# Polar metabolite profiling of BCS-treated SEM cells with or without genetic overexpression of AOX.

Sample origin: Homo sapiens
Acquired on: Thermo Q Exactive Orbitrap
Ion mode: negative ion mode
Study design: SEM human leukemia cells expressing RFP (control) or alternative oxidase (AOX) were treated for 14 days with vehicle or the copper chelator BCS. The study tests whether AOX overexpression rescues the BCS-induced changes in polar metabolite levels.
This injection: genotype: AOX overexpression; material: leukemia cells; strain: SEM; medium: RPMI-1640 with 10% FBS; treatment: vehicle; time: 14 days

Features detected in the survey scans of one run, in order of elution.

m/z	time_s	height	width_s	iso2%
303.036	665	7.0e4	11	-
293.486	665	6.3e4	5	-
221.082	665	6.2e4	10	-
166.040	665	6.1e4	8	-
426.021	667	8.6e5	15	3
152.989	667	6.1e5	15	-
378.036	667	1.8e5	15	-
371.538	667	8.1e4	3	-
549.938	667	7.7e4	19	-
234.158	667	7.1e4	6	-
546.502	667	6.8e4	11	-
379.033	668	6.3e5	23	-
545.968	668	3.3e5	12	15
112.988	668	5.1e5	12	-
368.008	668	4.5e5	9	4
362.041	668	2.9e5	20	-
134.047	668	2.4e5	18	-
197.913	668	9.5e4	18	-
573.965	668	7.9e4	14	-
744.086	668	7.8e4	9	-
149.046	668	7.3e4	12	-
135.971	668	6.0e4	34	-
402.995	669	3.5e5	12	-
363.038	670	1.1e6	20	-
87.009	670	3.9e5	17	-
757.967	670	1.2e5	26	-
289.115	670	1.1e5	9	-
178.992	670	9.4e4	44	-
189.052	670	7.3e4	8	-
90.971	670	6.7e4	46	-
625.939	670	6.7e4	18	-
143.108	671	8.4e5	8	-
425.037	671	4.3e5	26	-
213.007	671	1.5e5	14	-
391.033	673	6.7e5	29	-
99.009	673	5.1e5	18	-
372.003	673	4.3e5	11	6
175.035	673	1.5e5	8	-
364.041	673	1.5e5	20	-
78.959	673	1.2e5	6	-
